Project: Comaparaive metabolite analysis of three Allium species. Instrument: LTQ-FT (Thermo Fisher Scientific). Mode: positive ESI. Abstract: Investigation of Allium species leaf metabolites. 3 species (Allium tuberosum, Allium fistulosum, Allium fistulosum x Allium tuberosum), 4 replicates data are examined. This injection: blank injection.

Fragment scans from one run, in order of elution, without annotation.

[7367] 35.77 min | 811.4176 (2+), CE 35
faint (<10%):
1222.5576, 1221.4918, 1166.5758, 1165.5829, 1066.4688, 1065.4464, 995.5010, 994.4669, 802.0135, 801.3464, 794.4133, 793.5722, 789.0901, 727.6967, 723.1108, 722.4266, 666.8774, 456.2707, 308.1804
moderate (10-30%):
1164.5525, 788.1408, 737.4871, 680.6451, 679.8442, 666.0588
intense (>30%):
736.5599

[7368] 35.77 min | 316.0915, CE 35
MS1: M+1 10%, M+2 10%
faint (<10%):
179.0868
moderate (10-30%):
310.8130, 307.3380, 300.0443, 286.0755, 284.2498, 280.8918, 265.0302, 238.2559, 227.2693, 218.0609, 216.1179, 206.2146, 198.0579, 191.1085, 188.9541, 185.7741, 148.1884, 135.1007
intense (>30%):
301.1946, 299.3669, 298.7548, 279.0488, 274.8833, 274.1364, 273.1262, 272.0367, 261.0284

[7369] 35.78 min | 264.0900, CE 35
faint (<10%):
246.1996, 235.8435
intense (>30%):
249.0150

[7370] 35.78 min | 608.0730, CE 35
faint (<10%):
593.4722, 591.5178, 576.9746, 516.0340, 370.7635, 369.7986, 363.2566, 349.9634
moderate (10-30%):
592.1660, 576.0430, 561.0176, 427.0210, 396.3046, 367.9178, 353.0513
intense (>30%):
590.0263, 441.9519, 395.2699

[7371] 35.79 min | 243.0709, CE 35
faint (<10%):
233.9340, 227.7867, 226.0552, 222.8944, 219.9325, 211.0602, 201.1767, 200.0988, 199.1112, 197.1413, 193.1341, 185.2010, 183.1827, 180.0170, 171.0379, 159.1627, 145.1483, 143.1734, 130.9394, 85.0029, 77.0869
moderate (10-30%):
221.9675, 207.1242, 202.0449
intense (>30%):
234.9738, 225.1506

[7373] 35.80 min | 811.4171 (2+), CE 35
faint (<10%):
1222.5477, 1221.5690, 1166.6033, 1066.5178, 1065.4995, 994.4812, 801.7451, 794.1276, 793.1689, 789.1567, 728.5372, 727.7183, 723.5269, 681.0015, 666.5174, 665.7803, 308.2092
moderate (10-30%):
1165.5563, 1164.5537, 788.1252, 737.5118, 722.6259
intense (>30%):
736.5656, 680.0558

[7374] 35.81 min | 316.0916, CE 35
faint (<10%):
308.2946, 306.8411, 275.1068, 269.2452, 252.1218, 251.1314, 236.9937, 236.1840, 228.0847, 214.2461, 195.1019, 114.1249
moderate (10-30%):
300.2061, 297.9978, 295.2379, 288.2400, 280.9243, 270.1885, 255.2101, 234.9208, 176.1078, 144.0658
intense (>30%):
301.0563, 297.2272, 278.9903, 272.9960, 271.9840, 261.0893

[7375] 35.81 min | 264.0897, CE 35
faint (<10%):
246.2337, 235.9259, 217.9422
intense (>30%):
248.9803

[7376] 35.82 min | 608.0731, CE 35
faint (<10%):
591.3513, 577.0708, 561.0245, 515.9797, 370.7965, 369.9143, 364.2884, 363.3349, 350.0695, 337.0422
moderate (10-30%):
591.9991, 575.9819, 426.9816, 396.2736, 367.8489, 352.9756
intense (>30%):
590.0111, 441.9585, 395.2579

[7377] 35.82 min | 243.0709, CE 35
faint (<10%):
216.0256, 211.0001, 206.7960, 205.0233, 201.1695, 200.1181, 199.1225, 189.2403, 187.9725, 185.0507, 183.1350, 180.1473, 171.1544, 167.2129, 163.1130, 155.9620, 145.1156, 132.8258, 123.1409, 87.9732
moderate (10-30%):
236.2082, 214.9586, 202.1208, 197.1254, 161.1936
intense (>30%):
234.2402, 225.2330, 222.2840

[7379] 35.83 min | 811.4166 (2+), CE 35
faint (<10%):
1222.5896, 1221.4644, 1166.5895, 1066.5156, 1065.4663, 995.5203, 994.4677, 801.6578, 794.0347, 793.0594, 789.1163, 728.3668, 727.6749, 666.8668, 439.2568, 308.2404
moderate (10-30%):
1165.5803, 1164.5688, 788.0421, 737.5134, 723.0900, 722.3677, 680.9633, 666.0147
intense (>30%):
736.6035, 680.1083

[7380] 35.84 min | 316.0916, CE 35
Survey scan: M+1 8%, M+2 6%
faint (<10%):
308.0859, 301.0968, 300.2932, 294.2339, 286.1641, 283.0423, 275.0083, 270.2140, 253.0325, 250.1640, 245.2202, 243.0752, 231.0015, 227.2833, 204.1335, 151.1348, 145.1491, 123.1653
moderate (10-30%):
288.8948, 288.0669, 279.0561, 274.2324, 273.1689, 272.2228, 255.0701, 232.2818, 133.0994
intense (>30%):
260.9657

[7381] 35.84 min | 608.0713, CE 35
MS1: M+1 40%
faint (<10%):
593.2901, 591.3008, 577.2055, 575.2794, 561.0082, 516.1019, 369.8030, 367.9265, 363.2881, 352.9489, 349.9792
moderate (10-30%):
592.0035, 576.0244, 427.0082, 396.2166
intense (>30%):
590.0037, 441.9211, 395.2324

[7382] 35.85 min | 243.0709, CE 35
faint (<10%):
227.8130, 226.2237, 222.8256, 220.2660, 216.0607, 209.1623, 200.0015, 198.9507, 198.1298, 197.2219, 189.1582, 185.0533, 183.0144, 178.1760, 161.1649, 143.1895, 128.8974, 107.0825, 97.0812, 77.0251
moderate (10-30%):
222.1793, 212.1058, 201.9559, 165.1580
intense (>30%):
234.8521, 225.1903

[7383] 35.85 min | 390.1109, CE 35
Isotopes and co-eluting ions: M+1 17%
faint (<10%):
387.8794, 373.3054, 353.2243, 349.3358, 343.2324, 340.2033, 337.0693, 334.0906, 329.1597, 321.0515, 316.7198, 276.0432, 168.0779
moderate (10-30%):
387.0553, 381.0230, 375.8806, 374.8915, 367.0037, 362.2573, 354.2879, 344.1650, 333.2205, 321.9387, 297.7858, 206.9915
intense (>30%):
372.1940, 371.3020, 308.1005

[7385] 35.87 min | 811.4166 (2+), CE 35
faint (<10%):
1222.5864, 1221.5500, 1166.5419, 1067.4834, 1066.4552, 1065.4619, 995.4666, 994.4368, 802.0917, 794.0008, 793.1902, 787.8731, 728.0042, 723.0784, 722.3232, 666.3787, 665.7705, 308.1810
moderate (10-30%):
1165.5385, 1164.6074, 788.6364, 737.5402, 681.0020
intense (>30%):
736.5988, 680.0964

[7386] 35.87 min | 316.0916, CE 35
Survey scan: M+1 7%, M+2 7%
faint (<10%):
295.9244, 289.2501, 244.9657, 228.2776, 209.0259, 199.9692, 176.1912, 126.9727
moderate (10-30%):
302.2655, 288.2216, 283.2305, 279.0026, 278.3466, 270.0539, 244.2979, 221.9693, 139.9294, 133.1413
intense (>30%):
307.9336, 301.1525, 300.1086, 298.2537, 297.2901, 292.7606, 275.0933, 273.2761, 261.1110, 255.2975

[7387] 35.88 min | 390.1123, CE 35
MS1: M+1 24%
faint (<10%):
381.2899, 376.0064, 373.1675, 364.2451, 348.9334, 334.0807, 332.1435, 284.3362, 281.0847, 217.1005, 164.1754, 133.1088
moderate (10-30%):
382.1741, 375.0777, 373.8748, 370.6981, 369.4577, 363.1081, 358.4103, 346.1343, 343.1588, 322.0107, 296.8365, 282.0975
intense (>30%):
372.0908, 344.1303, 307.8747, 297.9337

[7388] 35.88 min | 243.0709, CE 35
faint (<10%):
227.1215, 220.2051, 215.8002, 214.9328, 208.1796, 202.0630, 201.0850, 197.1521, 194.0825, 188.0816, 187.0831, 180.1152, 165.0529, 157.1798, 133.0684, 130.1387, 128.8886, 77.1077
moderate (10-30%):
212.1406
intense (>30%):
234.9030, 225.2137

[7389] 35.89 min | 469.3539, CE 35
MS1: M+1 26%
faint (<10%):
465.1374, 460.3225, 454.8119, 445.2393, 441.1324, 439.8413, 437.1611, 423.7767, 409.3479, 399.9088, 380.1974, 377.1086, 374.7059, 371.2279, 357.0735, 354.1379, 353.0968, 189.0546
moderate (10-30%):
451.1352, 428.1425, 355.1389, 247.0807
intense (>30%):
453.9238, 452.9449, 426.0332, 424.9308

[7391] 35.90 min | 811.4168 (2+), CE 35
faint (<10%):
1222.5865, 1221.5925, 1166.4849, 1066.5669, 994.4798, 801.7236, 794.1035, 793.1702, 787.8204, 728.3615, 727.6943, 681.5395, 666.8387, 555.3861, 439.2881, 308.2777
moderate (10-30%):
1165.5942, 1164.6360, 1065.4996, 788.6071, 737.4850, 722.6848, 680.5011, 666.0889
intense (>30%):
736.5797, 679.7902

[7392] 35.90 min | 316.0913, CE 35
moderate (10-30%):
299.3073, 295.1189, 293.1516, 291.7379, 289.8126, 279.0408, 274.0622, 272.1085, 269.9529, 269.2145, 264.8122, 260.1253, 249.0700, 246.1302, 241.2802, 238.1762, 232.9213, 227.2228, 203.0164, 176.1180, 151.0218, 95.0115
intense (>30%):
307.7232, 298.1802, 288.1526, 273.0704, 261.0746, 180.8080

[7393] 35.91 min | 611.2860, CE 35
faint (<10%):
593.2432, 592.5316, 579.2913, 561.1517, 438.2595, 436.2248, 435.2248, 381.2704, 370.2502, 369.1453, 368.2216, 367.2789, 365.2010, 337.2070, 237.1623, 236.1386, 224.1931, 196.0541
moderate (10-30%):
578.2560, 450.2751, 437.1529, 399.2283, 366.2847, 195.0747
intense (>30%):
449.2246, 448.1866, 398.2526, 397.2960

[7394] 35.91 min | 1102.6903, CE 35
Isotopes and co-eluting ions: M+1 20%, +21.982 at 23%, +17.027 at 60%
faint (<10%):
1083.8357, 1074.4299, 989.3994, 971.2888, 891.5519, 860.5427, 835.4194, 664.7279, 633.3227, 608.3033, 607.1926, 599.1274, 598.3531, 536.2692, 504.2885, 487.1603, 392.3705
moderate (10-30%):
1044.5349, 1043.7931, 892.5304, 648.3510, 647.3691, 486.2780, 485.3608, 339.2608
intense (>30%):
1084.5836, 666.3588, 665.3444

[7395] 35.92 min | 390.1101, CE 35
faint (<10%):
374.1476, 366.9702, 364.0552, 327.3119, 319.7800, 317.2250, 297.0567, 290.3453, 283.0741, 251.0981, 249.1730, 205.1745
moderate (10-30%):
374.9034, 371.3711, 362.3039, 361.4303, 360.1960, 358.1039, 353.1125, 352.1072, 344.1333, 342.6783, 298.0484, 279.9965
intense (>30%):
372.2717, 347.2029, 321.9817, 307.9327

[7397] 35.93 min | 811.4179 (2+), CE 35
faint (<10%):
1222.6045, 1221.5830, 1166.4601, 1066.4272, 1065.4583, 995.5611, 994.4556, 801.6941, 794.0693, 793.2160, 789.0222, 728.5776, 727.7225, 723.4636, 681.4621, 666.9869, 538.3441, 456.3260, 308.2385
moderate (10-30%):
1165.5374, 1164.5527, 788.0826, 737.5151, 722.6476, 680.4981, 679.8026, 666.1015
intense (>30%):
736.5665

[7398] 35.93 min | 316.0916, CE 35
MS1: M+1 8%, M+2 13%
faint (<10%):
281.2678, 274.0635, 270.1312, 262.2046, 259.3279, 230.0972, 227.2208, 216.1449, 208.0000, 207.0667, 203.0847, 177.2230, 162.1833
moderate (10-30%):
306.9391, 301.3179, 300.2708, 299.1669, 298.1936, 287.7504, 275.0743, 273.2079, 272.1024, 259.9777, 251.7836, 205.2148, 188.0471
intense (>30%):
297.0322, 260.9285

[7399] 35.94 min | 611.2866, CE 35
faint (<10%):
593.1338, 592.2831, 579.2379, 438.0984, 436.1324, 435.2465, 381.2839, 368.2422, 367.2134, 365.1920, 337.2881, 237.1766, 236.1938, 196.1565
moderate (10-30%):
450.2347, 437.1417, 399.2779, 369.2437, 366.2755, 195.0814
intense (>30%):
578.1949, 449.2404, 448.2108, 398.2785, 397.2568

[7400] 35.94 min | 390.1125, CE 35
faint (<10%):
376.7197, 372.9070, 369.2503, 360.6789, 359.2769, 353.9259, 333.0493, 330.3688, 306.3106, 297.0269, 266.0290
moderate (10-30%):
375.2127, 366.8969, 362.4118, 361.7819, 357.2237, 349.2112, 347.6953, 346.1240, 342.3754, 333.9687, 297.8431, 247.1589, 132.9895
intense (>30%):
372.2980, 343.6722, 321.9842, 308.0494

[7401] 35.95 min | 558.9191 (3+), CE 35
faint (<10%):
763.6942, 707.0248, 698.0358, 693.0277, 680.1894, 618.5478, 583.5124, 543.8477, 538.5065, 537.5200, 515.0645, 510.2553, 504.2132, 497.2947, 488.6199, 472.8916, 466.3176
moderate (10-30%):
547.1812, 546.5294, 509.3785, 503.3201, 471.1270, 465.6641, 463.0486, 461.7806, 456.4224
intense (>30%):
471.7858, 462.4140

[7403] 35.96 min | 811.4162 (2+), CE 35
faint (<10%):
1222.5410, 1221.4785, 1166.5642, 1066.5160, 994.4937, 794.0333, 789.0286, 728.5086, 723.5649, 666.8927, 555.4203, 538.2814, 456.2834, 439.2137, 308.2987
moderate (10-30%):
1165.5659, 1164.5898, 1065.5732, 801.7676, 793.2857, 727.7055, 722.6187, 681.0784, 666.0728
intense (>30%):
788.1115, 737.0235, 736.3254, 680.0763

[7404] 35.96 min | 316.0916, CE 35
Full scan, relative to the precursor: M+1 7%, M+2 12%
faint (<10%):
306.9463, 299.0692, 295.0969, 275.0126, 263.1901, 243.2473, 241.9879, 235.2433, 225.1784, 184.1383, 182.0410
moderate (10-30%):
306.2341, 295.8504, 286.0757, 281.2768, 279.1155, 274.2990, 272.2733, 250.8306, 156.8071, 148.1400, 129.9433
intense (>30%):
298.1676, 297.1708, 294.0802, 273.0988, 261.0281, 162.1710

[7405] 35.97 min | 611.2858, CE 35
faint (<10%):
593.2180, 592.2305, 579.3121, 561.2089, 438.2908, 436.2010, 381.1287, 368.2045, 367.2383, 365.2947, 237.0882, 236.1996, 196.1084, 175.1830
moderate (10-30%):
578.2449, 450.3776, 437.2489, 399.2624, 369.2767, 366.2597, 195.0938
intense (>30%):
449.2469, 448.2554, 398.3082, 397.2899

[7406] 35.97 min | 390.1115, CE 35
faint (<10%):
375.9283, 373.0827, 369.7213, 366.6866, 364.0999, 360.4201, 347.6942, 346.2378, 344.9614, 342.8432, 331.3933, 330.2499, 282.0557, 248.0917, 165.0994
moderate (10-30%):
382.7127, 380.8444, 375.1247, 374.3060, 354.0373, 348.6597, 343.9362, 334.8986, 297.8023
intense (>30%):
372.3452, 371.4228, 321.9497, 308.0533

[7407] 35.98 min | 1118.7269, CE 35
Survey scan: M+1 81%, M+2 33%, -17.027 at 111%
moderate (10-30%):
1104.0294, 896.4542
intense (>30%):
1116.0593, 1102.7932, 1073.4525, 992.1543, 983.7839, 707.2876, 699.3606, 453.1674

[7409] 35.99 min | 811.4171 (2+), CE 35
faint (<10%):
1222.6040, 1221.4878, 1166.4912, 1066.4873, 1065.4800, 995.5189, 994.4357, 802.0962, 794.1306, 793.4207, 792.7811, 787.8675, 780.5108, 727.6367, 456.1967, 308.2130
moderate (10-30%):
1165.5356, 1164.5111, 788.5818, 737.4970, 722.6276, 681.0089, 666.0953
intense (>30%):
736.5984, 680.0639

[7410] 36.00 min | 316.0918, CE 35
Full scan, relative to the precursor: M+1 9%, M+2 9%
faint (<10%):
310.1004, 279.9809, 265.0576, 263.0385, 262.1122, 253.0807, 248.2921, 243.0046, 223.1638, 215.0127, 208.9920, 203.1834, 200.1190, 154.9960
moderate (10-30%):
314.0626, 301.7498, 300.3653, 288.2217, 279.1187, 273.0891, 245.1783, 240.9327, 219.0672, 162.1725, 120.1000
intense (>30%):
298.1912, 297.2124, 260.9549

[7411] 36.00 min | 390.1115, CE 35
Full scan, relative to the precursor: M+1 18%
faint (<10%):
380.6769, 367.1543, 366.2407, 362.8846, 361.7316, 343.2099, 339.2639, 335.9691, 282.3485, 264.9371, 165.1602
moderate (10-30%):
384.7207, 382.2437, 379.8281, 375.9685, 374.8059, 370.7755, 360.6843, 349.0154, 345.9283, 333.9163, 297.9381, 296.8245, 164.0979
intense (>30%):
372.3735, 344.2625, 321.9018, 307.8514

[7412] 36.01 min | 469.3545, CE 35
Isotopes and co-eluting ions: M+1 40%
faint (<10%):
464.1645, 460.1267, 455.0851, 452.3837, 438.3452, 437.1029, 432.7000, 426.6873, 409.1289, 403.0764, 396.9712, 382.3323, 376.7274, 371.1545, 368.4218, 353.9422, 353.1296, 325.1585, 287.1762
moderate (10-30%):
451.2719, 428.0243, 423.0127, 395.2189, 355.1091
intense (>30%):
454.0056, 453.0117, 425.8908, 424.8396

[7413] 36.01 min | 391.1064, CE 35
faint (<10%):
355.1285, 353.1826, 347.0899, 337.2383, 262.9727, 261.2505, 249.0690
moderate (10-30%):
376.0333, 374.3067, 369.9188, 368.9938, 349.6694, 345.2915, 341.2203, 335.0375, 334.0931, 333.2228, 283.2666, 279.3031, 265.7480, 256.0089, 233.2203, 214.9011, 167.0232
intense (>30%):
375.0834, 373.2765, 372.2004, 149.0540

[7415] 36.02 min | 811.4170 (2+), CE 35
faint (<10%):
1222.5811, 1166.6580, 1066.5984, 994.5046, 802.6401, 801.7562, 794.1702, 788.8807, 780.4012, 728.5656, 727.6981, 722.3044, 666.9450, 538.1890, 439.2352, 308.2220
moderate (10-30%):
1221.5707, 1165.5654, 1164.5469, 1065.4913, 793.2809, 788.1505, 723.0518, 681.0710, 666.0347
intense (>30%):
737.0815, 736.3253, 680.1285

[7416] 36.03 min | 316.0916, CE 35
faint (<10%):
309.0297, 296.0958, 291.1112, 284.0749, 277.1813, 271.7783, 258.2674, 257.2034, 254.9600, 247.0505, 232.1380, 212.0379, 189.1115, 188.2027, 172.1192, 169.1350, 151.9982, 144.9580, 120.1023
moderate (10-30%):
307.3748, 298.3387, 282.9775, 279.1097, 272.9758, 270.3048, 250.1916
intense (>30%):
288.2662, 261.0737

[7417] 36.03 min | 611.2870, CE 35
faint (<10%):
593.1806, 592.5143, 438.2250, 436.3711, 381.2682, 369.3106, 368.2420, 367.2649, 365.3441, 237.1944, 236.2106, 224.1720, 196.1865
moderate (10-30%):
579.3120, 578.2763, 450.2324, 437.1527, 399.2245, 366.2388, 195.0750
intense (>30%):
449.2335, 448.1675, 398.2391, 397.2285

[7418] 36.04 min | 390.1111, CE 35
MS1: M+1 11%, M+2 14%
faint (<10%):
380.9174, 361.9287, 359.6560, 358.9889, 354.1171, 349.8178, 346.0144, 334.8602, 333.9649, 332.9688, 332.2327, 317.0692, 313.0147, 298.0129, 297.1034, 257.2522, 251.1609, 236.9758, 164.9217
moderate (10-30%):
375.6718, 374.7148, 371.3782, 368.4566, 349.0709, 344.0379, 321.9113
intense (>30%):
372.1515, 308.0009

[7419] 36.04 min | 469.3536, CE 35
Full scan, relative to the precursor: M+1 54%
faint (<10%):
465.3940, 460.0335, 455.9789, 449.2533, 445.7212, 436.3747, 413.0291, 399.3973, 395.2692, 385.7758, 384.3745, 377.1469, 376.2455, 374.8576, 357.2475, 352.9417, 292.9331, 247.0922, 168.0872
moderate (10-30%):
455.1031, 451.2222, 427.8534, 423.2067, 355.1994
intense (>30%):
453.9807, 452.9362, 425.9451, 424.9844

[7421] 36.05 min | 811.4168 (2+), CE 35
faint (<10%):
1222.5845, 1221.6638, 1166.5900, 1165.5793, 1066.4952, 1065.5022, 995.5112, 994.4714, 801.7072, 793.9182, 793.1852, 789.0582, 727.8278, 723.1381, 680.9964, 538.3912, 456.1838, 439.1647, 308.1985
moderate (10-30%):
1164.5803, 788.1353, 737.5051, 722.4348, 666.1220
intense (>30%):
736.6152, 680.0997

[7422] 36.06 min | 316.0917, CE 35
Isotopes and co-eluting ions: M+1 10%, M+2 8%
faint (<10%):
308.1215, 300.7948, 290.8453, 288.1846, 286.2939, 279.9408, 271.9420, 252.3034, 247.1833, 245.9431, 243.3074, 233.9957, 222.0605, 214.2262, 200.0688, 189.1404, 188.2160, 159.0422, 146.9731
moderate (10-30%):
300.1805, 298.2627, 288.8607, 278.9739, 133.0500
intense (>30%):
297.3116, 274.7895, 273.0932, 261.0123

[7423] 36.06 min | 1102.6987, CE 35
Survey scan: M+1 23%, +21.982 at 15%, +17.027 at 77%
faint (<10%):
1083.5909, 1074.0815, 1043.2793, 989.4563, 971.5104, 970.3066, 892.4388, 891.5458, 859.6312, 835.3926, 745.9011, 633.4144, 608.4123, 514.1809, 505.2788, 504.2199, 487.2708, 339.1932
moderate (10-30%):
1044.5293, 893.4417, 648.3537, 647.2418, 607.3071, 486.2964, 485.4623
intense (>30%):
1084.5807, 666.3246, 665.2599

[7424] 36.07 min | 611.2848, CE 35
faint (<10%):
593.2393, 592.4645, 579.2545, 577.6163, 438.2755, 436.1947, 435.2231, 368.1961, 367.2598, 365.2849, 237.1890, 236.1536, 224.1775, 196.1772, 192.1291
moderate (10-30%):
450.3349, 437.1407, 399.3281, 369.2382, 366.2779, 195.1261
intense (>30%):
578.2870, 449.2185, 448.1832, 398.2676, 397.2748

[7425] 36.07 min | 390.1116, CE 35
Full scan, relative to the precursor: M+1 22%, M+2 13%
faint (<10%):
377.2148, 375.9118, 365.3274, 362.8231, 359.3078, 334.1692, 333.2999, 326.6538, 319.3445, 300.7493, 296.0263, 263.2238, 222.2695, 175.1239
moderate (10-30%):
381.1142, 371.2746, 361.8368, 348.8162, 347.0396, 346.2672, 344.1329, 343.3781, 334.9775, 321.7358, 298.1277
intense (>30%):
374.7937, 372.4244, 307.8970

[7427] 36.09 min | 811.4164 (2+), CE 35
faint (<10%):
1222.6301, 1221.5836, 1166.6223, 1165.6276, 1066.5596, 1065.4961, 994.5225, 801.7075, 794.1956, 793.2460, 788.6137, 787.8754, 727.7415, 722.4294, 681.1046, 456.3574, 308.1960
moderate (10-30%):
1164.4987, 737.5780, 723.1138, 666.1009
intense (>30%):
736.6147, 680.1008
